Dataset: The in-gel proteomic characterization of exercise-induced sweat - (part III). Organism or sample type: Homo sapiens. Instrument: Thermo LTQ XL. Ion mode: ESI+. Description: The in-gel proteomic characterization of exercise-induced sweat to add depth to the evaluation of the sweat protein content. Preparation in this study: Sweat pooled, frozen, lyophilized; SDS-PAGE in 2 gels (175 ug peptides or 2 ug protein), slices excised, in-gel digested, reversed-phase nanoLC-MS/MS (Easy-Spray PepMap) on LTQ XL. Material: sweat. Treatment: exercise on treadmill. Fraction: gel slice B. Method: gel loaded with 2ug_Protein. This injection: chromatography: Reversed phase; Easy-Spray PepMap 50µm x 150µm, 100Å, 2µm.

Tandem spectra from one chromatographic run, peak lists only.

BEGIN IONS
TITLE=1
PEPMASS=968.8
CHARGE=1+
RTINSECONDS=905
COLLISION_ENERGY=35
969.1 4
951.4 16
949.8 4
947.7 14
946.0 5
933.9 3
925.4 3
923.5 7
911.5 3
905.7 4
886.7 3
866.7 4
854.9 12
854.1 16
844.6 7
832.8 100
832.1 41
708.4 2
696.8 49
695.0 3
674.8 2
560.9 93
523.8 3
467.3 6
446.7 3
381.4 3
END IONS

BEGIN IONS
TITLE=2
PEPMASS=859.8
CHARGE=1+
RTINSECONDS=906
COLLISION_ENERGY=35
845.0 3
842.8 21
841.9 30
841.2 35
828.4 3
827.1 4
815.5 4
813.6 6
800.7 4
799.2 3
765.1 14
764.2 10
761.2 4
754.4 3
745.9 100
745.1 82
743.8 4
731.5 7
728.0 4
723.9 36
722.8 26
702.4 3
690.5 3
609.1 4
586.9 3
577.0 5
560.8 4
431.1 5
END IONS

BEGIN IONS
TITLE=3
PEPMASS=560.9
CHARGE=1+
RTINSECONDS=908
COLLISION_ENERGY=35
561.0 7
552.4 6
551.4 19
550.4 6
543.8 22
542.8 100
541.7 58
536.8 5
535.2 6
524.7 12
517.5 8
516.0 7
514.8 6
512.5 10
505.6 6
503.5 10
497.0 6
484.8 5
484.2 8
467.0 71
466.4 16
463.5 9
446.8 62
445.9 34
432.5 6
425.0 71
424.3 14
158.9 34
END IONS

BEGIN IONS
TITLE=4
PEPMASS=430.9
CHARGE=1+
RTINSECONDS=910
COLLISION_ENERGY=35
415.1 2
413.9 3
412.7 24
360.4 3
359.4 10
358.5 7
343.1 57
342.1 100
341.1 36
336.8 31
320.9 15
319.9 2
318.9 8
317.0 14
316.3 4
294.9 22
211.0 3
209.0 4
158.9 92
END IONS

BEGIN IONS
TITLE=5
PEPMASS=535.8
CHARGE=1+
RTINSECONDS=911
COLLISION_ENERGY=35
527.1 3
526.3 6
520.2 2
519.1 9
517.9 33
516.8 12
499.9 2
499.1 3
494.4 5
478.6 2
471.5 3
461.3 3
442.1 6
441.0 8
439.7 45
422.0 100
421.2 17
399.9 2
398.9 3
281.0 3
END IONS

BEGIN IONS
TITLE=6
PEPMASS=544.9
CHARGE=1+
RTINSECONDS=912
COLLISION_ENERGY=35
543.4 3
542.5 3
536.0 4
535.3 4
533.3 2
528.4 3
527.8 3
526.9 48
525.9 11
524.9 2
521.0 3
511.6 2
507.8 2
504.0 3
498.8 2
490.3 2
481.0 2
478.5 2
468.9 3
451.9 2
450.9 22
450.1 9
448.9 7
430.8 100
416.9 2
409.1 5
288.4 2
159.0 13
END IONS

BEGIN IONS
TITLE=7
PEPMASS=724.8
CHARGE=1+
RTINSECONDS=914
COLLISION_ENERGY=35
725.0 9
715.7 3
711.6 6
710.9 20
707.7 14
706.8 84
705.6 16
703.7 6
701.6 7
688.7 3
646.9 4
630.8 11
629.3 8
628.2 5
612.8 3
611.9 3
610.8 100
609.8 76
594.0 3
592.4 3
589.0 49
588.1 35
579.8 6
574.7 6
498.2 3
442.4 3
431.9 3
430.8 32
END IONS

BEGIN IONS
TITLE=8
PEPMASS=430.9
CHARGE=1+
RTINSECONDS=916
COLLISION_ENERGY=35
413.9 2
412.9 20
412.1 5
388.9 3
360.6 4
359.7 10
358.8 9
343.0 62
342.1 100
341.0 41
337.0 32
336.0 3
334.8 2
320.8 18
318.8 11
317.0 17
316.1 5
295.0 16
294.0 3
209.0 6
158.9 99
END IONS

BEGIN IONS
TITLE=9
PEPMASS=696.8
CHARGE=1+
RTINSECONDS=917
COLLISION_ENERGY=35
680.5 5
679.5 17
678.5 20
602.8 4
582.9 6
581.8 2
560.9 100
END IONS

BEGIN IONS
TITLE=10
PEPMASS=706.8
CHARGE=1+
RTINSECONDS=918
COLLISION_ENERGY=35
693.9 16
691.7 10
691.1 23
690.3 60
689.0 7
684.8 8
681.9 7
675.0 6
673.0 9
672.3 15
664.6 13
662.3 14
654.8 7
642.4 6
633.0 9
632.2 7
629.0 16
615.0 15
614.4 8
613.1 7
612.2 11
594.8 73
593.9 21
577.0 6
573.1 100
572.3 19
562.1 6
552.8 8
END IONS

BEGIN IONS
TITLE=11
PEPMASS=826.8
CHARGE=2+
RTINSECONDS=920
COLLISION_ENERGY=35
808.9 9
808.0 9
806.8 2
789.9 3
772.2 2
766.5 4
733.2 8
732.5 11
730.6 3
712.7 17
711.6 8
709.6 2
708.0 9
690.9 100
689.8 22
560.9 7
554.1 2
544.9 3
END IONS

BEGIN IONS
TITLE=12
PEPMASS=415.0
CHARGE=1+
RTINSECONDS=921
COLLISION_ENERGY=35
399.1 5
397.9 4
396.9 12
344.8 8
344.1 2
327.0 100
321.0 6
300.9 18
END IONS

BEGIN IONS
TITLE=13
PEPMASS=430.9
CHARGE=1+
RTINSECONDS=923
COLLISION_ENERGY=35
430.7 2
413.1 18
412.2 8
395.0 2
389.9 2
359.9 10
359.0 7
358.0 3
343.0 53
342.0 100
341.0 40
336.9 26
336.0 2
334.9 3
321.0 18
320.2 2
319.0 7
317.0 14
316.1 4
295.0 16
209.0 5
158.9 88
END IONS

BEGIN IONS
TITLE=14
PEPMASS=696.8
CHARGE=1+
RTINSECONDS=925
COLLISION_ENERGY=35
680.4 5
679.5 20
678.5 18
661.1 3
602.8 5
582.9 8
560.9 100
END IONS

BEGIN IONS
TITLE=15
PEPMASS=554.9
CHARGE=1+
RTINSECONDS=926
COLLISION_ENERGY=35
545.5 18
544.4 15
538.0 15
537.0 95
535.9 45
534.9 5
532.4 27
525.3 10
519.4 7
518.4 10
513.0 6
496.7 10
479.7 7
478.1 30
477.0 6
461.0 100
459.9 22
458.6 16
457.8 8
440.9 47
440.0 47
426.3 5
418.9 25
418.1 15
399.1 5
362.1 12
288.8 5
175.0 5
END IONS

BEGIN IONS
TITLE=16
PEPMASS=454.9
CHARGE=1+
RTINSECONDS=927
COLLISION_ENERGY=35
455.2 3
446.2 7
445.1 9
438.5 5
437.8 9
436.8 100
435.2 12
433.6 4
432.0 3
430.7 4
428.8 4
418.8 12
411.0 7
409.9 9
406.3 3
401.1 4
397.3 8
395.3 4
383.2 2
360.9 32
358.9 10
358.1 3
357.2 2
340.9 14
319.0 7
317.8 5
287.0 2
267.1 4
END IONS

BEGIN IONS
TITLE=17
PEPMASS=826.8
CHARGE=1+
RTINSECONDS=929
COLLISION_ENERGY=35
815.4 3
808.7 12
807.9 9
806.1 2
797.2 2
790.9 2
781.6 4
766.4 3
763.8 3
732.8 14
712.9 17
712.0 15
708.1 13
706.0 3
690.9 100
689.7 15
671.9 3
560.6 3
END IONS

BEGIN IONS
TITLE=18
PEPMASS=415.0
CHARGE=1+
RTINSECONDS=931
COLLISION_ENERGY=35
415.0 2
399.1 4
397.8 3
396.9 14
373.9 2
344.8 8
344.2 4
327.0 100
321.0 4
300.9 15
END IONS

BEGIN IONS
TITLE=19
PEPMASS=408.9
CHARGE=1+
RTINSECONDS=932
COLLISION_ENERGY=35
409.0 7
400.7 4
391.9 10
391.0 65
390.2 23
389.2 5
386.4 3
372.9 7
368.2 3
364.2 2
338.4 3
332.9 4
315.0 26
314.2 5
312.6 8
311.8 3
295.0 100
294.4 11
158.9 15
END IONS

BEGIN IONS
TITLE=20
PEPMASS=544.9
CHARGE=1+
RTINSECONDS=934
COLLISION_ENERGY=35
535.9 3
528.6 2
527.9 10
526.9 42
526.0 20
525.0 2
517.6 4
513.8 4
512.7 3
511.5 3
510.3 2
509.1 2
508.1 3
503.7 6
501.1 5
500.4 2
487.1 3
468.6 4
466.7 3
458.4 3
451.0 14
450.0 8
431.0 100
430.4 14
408.9 7
407.9 4
370.2 2
159.0 13
END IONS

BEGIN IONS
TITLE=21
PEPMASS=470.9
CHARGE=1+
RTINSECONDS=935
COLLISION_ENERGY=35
470.7 14
462.2 5
461.4 16
456.0 7
454.0 21
453.0 84
452.1 31
451.1 13
450.2 5
448.3 14
439.5 4
434.9 6
432.9 6
428.7 10
423.9 3
408.0 5
404.0 4
376.7 44
374.8 22
371.4 3
357.0 100
356.4 20
352.4 5
338.9 17
335.0 68
333.9 5
158.9 4
156.7 4
END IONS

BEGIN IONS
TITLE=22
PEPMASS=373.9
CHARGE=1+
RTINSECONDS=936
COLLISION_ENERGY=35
373.7 2
358.2 20
357.1 100
355.9 27
355.1 27
354.2 4
332.9 5
311.0 3
301.9 3
279.9 7
279.1 6
258.9 4
158.9 5
END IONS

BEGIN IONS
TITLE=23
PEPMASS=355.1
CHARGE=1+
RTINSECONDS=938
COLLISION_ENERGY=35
339.1 4
284.9 15
267.0 100
END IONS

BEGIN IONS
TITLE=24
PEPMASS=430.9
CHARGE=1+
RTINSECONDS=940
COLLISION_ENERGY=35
421.9 2
413.9 2
413.0 19
412.1 11
395.0 3
385.2 2
360.8 7
359.7 7
358.9 5
358.1 3
343.0 49
342.0 100
341.0 42
337.0 26
336.2 5
334.3 2
321.0 18
319.0 8
316.9 11
316.3 3
294.9 14
209.1 3
159.0 74
END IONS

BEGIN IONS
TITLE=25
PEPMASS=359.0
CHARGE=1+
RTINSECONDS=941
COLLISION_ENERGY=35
358.7 7
350.7 3
343.0 4
342.1 7
341.0 100
328.9 4
326.9 11
288.0 6
279.2 3
271.1 8
270.1 21
269.1 17
268.0 7
264.9 10
244.8 3
END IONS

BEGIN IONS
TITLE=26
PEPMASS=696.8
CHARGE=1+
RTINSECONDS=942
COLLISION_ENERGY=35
679.4 19
678.5 15
677.7 3
602.9 6
583.0 7
582.2 5
560.9 100
540.6 3
END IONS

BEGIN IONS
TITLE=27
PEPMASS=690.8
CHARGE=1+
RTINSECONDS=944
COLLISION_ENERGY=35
691.1 5
682.2 5
673.9 6
672.9 61
672.0 35
669.0 12
655.1 9
654.1 6
647.3 5
645.0 6
631.0 7
630.2 8
620.2 5
618.1 6
614.4 15
609.1 5
605.0 11
596.9 100
594.7 10
576.8 70
576.2 85
572.0 12
562.1 5
555.1 22
554.1 10
535.3 6
534.6 7
363.1 5
END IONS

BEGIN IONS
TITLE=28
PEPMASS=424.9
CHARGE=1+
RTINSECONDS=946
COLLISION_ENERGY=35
407.1 20
406.2 10
348.7 3
330.9 25
310.8 9
310.0 3
159.0 100
END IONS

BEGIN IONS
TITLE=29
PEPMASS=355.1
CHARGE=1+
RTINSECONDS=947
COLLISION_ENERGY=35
339.0 4
337.0 2
284.9 14
267.0 100
END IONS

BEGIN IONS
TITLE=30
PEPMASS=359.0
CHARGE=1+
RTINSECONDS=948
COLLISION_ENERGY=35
358.9 5
342.9 2
342.0 5
340.9 100
327.2 8
288.1 3
287.1 4
271.0 6
270.0 22
269.1 21
268.0 6
264.9 4
END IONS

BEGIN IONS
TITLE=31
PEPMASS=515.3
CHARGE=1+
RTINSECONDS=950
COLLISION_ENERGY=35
506.6 26
505.4 15
498.5 100
497.8 59
496.7 87
493.6 18
481.2 99
480.2 45
473.8 9
470.1 15
451.3 8
422.1 8
421.3 17
420.5 23
401.8 13
400.8 28
385.3 16
382.2 12
367.2 13
341.3 30
324.3 8
274.2 25
271.3 13
257.2 55
242.1 54
225.0 25
175.1 54
158.0 11
END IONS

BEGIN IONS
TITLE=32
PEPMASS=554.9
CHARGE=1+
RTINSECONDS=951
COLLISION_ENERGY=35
546.1 13
545.0 21
538.0 17
537.0 100
536.1 65
534.9 9
533.5 10
525.4 5
518.9 9
518.2 10
513.8 5
510.7 7
508.9 10
500.1 6
495.6 9
494.4 32
478.3 21
477.4 7
462.0 8
460.9 76
459.7 11
458.7 6
441.0 41
440.0 21
439.2 8
423.3 8
422.6 8
419.2 7
END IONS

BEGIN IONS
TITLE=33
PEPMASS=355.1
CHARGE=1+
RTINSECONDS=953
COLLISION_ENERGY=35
339.0 4
336.9 3
284.9 14
266.9 100
END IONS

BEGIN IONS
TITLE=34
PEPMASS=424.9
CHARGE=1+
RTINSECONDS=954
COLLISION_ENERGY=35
425.0 2
406.9 21
406.0 9
383.9 4
331.0 18
310.9 7
309.9 2
288.8 2
158.9 100
END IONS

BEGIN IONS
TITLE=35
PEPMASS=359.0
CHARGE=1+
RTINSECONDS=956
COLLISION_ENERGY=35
359.0 7
344.8 2
343.0 3
341.8 5
341.0 100
327.0 6
288.0 3
287.0 2
271.1 10
270.0 26
269.0 15
268.1 6
267.5 3
264.9 6
END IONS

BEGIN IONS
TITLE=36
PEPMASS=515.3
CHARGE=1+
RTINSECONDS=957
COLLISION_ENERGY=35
506.0 8
499.5 8
498.4 100
497.5 61
496.7 36
481.4 49
480.3 63
479.1 7
421.9 9
420.8 23
402.3 12
401.0 18
385.2 13
382.2 11
368.4 15
367.4 11
341.4 13
274.2 22
271.3 7
257.2 52
242.1 43
225.2 11
224.6 9
214.2 8
208.2 11
175.2 46
174.6 8
158.1 9
END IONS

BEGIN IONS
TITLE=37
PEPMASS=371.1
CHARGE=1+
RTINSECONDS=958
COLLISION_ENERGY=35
355.0 100
352.9 13
276.9 2
258.9 2
147.0 2
129.1 2
END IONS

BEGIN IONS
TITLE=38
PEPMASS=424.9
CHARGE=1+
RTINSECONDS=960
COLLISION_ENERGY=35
408.1 2
406.9 19
406.1 16
383.5 2
348.9 5
330.9 22
330.2 2
310.9 8
309.9 3
158.9 100
END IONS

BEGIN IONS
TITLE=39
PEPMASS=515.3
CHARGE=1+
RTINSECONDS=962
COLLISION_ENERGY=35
506.8 7
505.9 7
498.4 100
497.8 46
496.9 63
481.5 65
480.3 43
422.0 13
421.0 12
420.2 7
400.9 11
385.3 9
382.4 8
379.0 5
368.4 7
367.2 7
341.2 23
325.1 6
324.2 7
274.3 18
271.2 9
257.2 75
242.0 45
239.2 5
225.1 16
207.9 5
175.1 46
158.2 13
END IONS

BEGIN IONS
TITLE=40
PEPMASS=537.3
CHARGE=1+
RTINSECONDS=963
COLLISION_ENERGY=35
520.2 6
519.4 100
518.8 11
478.3 3
477.3 45
442.9 3
423.0 4
381.3 23
282.1 2
END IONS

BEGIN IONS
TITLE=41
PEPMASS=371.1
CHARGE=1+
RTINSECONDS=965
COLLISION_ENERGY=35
355.1 100
354.4 12
352.9 14
283.1 2
282.1 2
281.3 3
147.1 3
129.0 3
END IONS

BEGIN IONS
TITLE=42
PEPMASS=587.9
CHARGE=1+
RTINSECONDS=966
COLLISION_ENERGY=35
587.8 29
570.9 100
569.9 70
569.0 19
568.1 5
565.8 7
565.0 3
560.6 6
556.0 4
552.2 3
551.2 5
545.1 4
543.4 4
531.8 6
530.1 4
526.8 3
516.9 3
494.0 13
492.9 17
491.5 7
489.1 4
473.9 29
473.1 18
459.8 3
455.9 3
451.9 8
451.0 10
347.5 10
END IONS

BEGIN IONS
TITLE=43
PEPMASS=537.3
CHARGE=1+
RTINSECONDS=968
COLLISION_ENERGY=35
520.3 4
519.3 100
478.3 2
477.3 41
476.5 3
442.9 3
422.8 3
381.2 22
END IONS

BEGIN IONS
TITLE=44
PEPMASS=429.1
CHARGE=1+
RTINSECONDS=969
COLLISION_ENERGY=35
410.9 10
358.7 9
341.1 100
334.7 2
318.9 4
314.9 5
293.1 3
END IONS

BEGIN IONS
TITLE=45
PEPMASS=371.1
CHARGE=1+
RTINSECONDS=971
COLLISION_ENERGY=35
361.1 2
355.1 100
352.9 11
276.8 2
129.1 2
END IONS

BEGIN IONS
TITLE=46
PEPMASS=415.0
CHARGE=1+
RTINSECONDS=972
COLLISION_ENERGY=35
399.1 3
397.8 3
396.9 10
345.0 8
344.2 2
329.0 3
327.0 100
320.9 5
300.9 17
END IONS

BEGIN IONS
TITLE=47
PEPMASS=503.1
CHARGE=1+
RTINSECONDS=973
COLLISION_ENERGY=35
503.0 3
493.9 5
492.6 2
485.6 9
484.8 16
484.0 4
482.4 3
480.6 3
467.0 6
415.1 26
408.9 13
390.1 2
388.9 10
374.0 2
367.2 2
341.0 10
298.7 8
281.0 100
265.1 4
221.2 13
END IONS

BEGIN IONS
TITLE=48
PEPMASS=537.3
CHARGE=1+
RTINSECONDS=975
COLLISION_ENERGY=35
520.3 6
519.4 100
518.7 15
478.3 3
477.4 41
476.7 8
443.0 2
422.8 3
381.3 24
END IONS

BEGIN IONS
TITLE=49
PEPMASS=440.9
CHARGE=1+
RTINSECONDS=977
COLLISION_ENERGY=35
441.0 7
433.6 5
427.2 5
426.2 4
424.8 44
423.9 100
422.9 34
414.1 8
412.5 13
411.3 7
405.8 5
400.8 7
399.9 9
398.1 8
397.1 9
396.4 8
385.0 8
371.3 4
353.2 4
347.9 25
347.0 17
344.8 12
327.8 28
326.8 14
307.9 4
304.8 6
242.4 6
159.0 35
END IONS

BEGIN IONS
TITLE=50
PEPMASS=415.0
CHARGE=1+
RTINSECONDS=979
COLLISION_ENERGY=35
399.0 5
397.8 4
396.9 13
373.9 3
345.0 6
344.3 4
329.0 3
327.0 100
321.0 5
301.0 16
END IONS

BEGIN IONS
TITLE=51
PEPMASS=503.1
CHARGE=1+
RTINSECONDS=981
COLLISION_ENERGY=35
503.0 4
493.6 6
485.7 6
484.8 20
461.8 3
459.7 2
458.9 4
426.4 2
417.1 2
415.1 30
408.9 11
389.0 6
374.3 5
341.1 11
327.1 2
298.3 6
281.1 100
221.1 7
END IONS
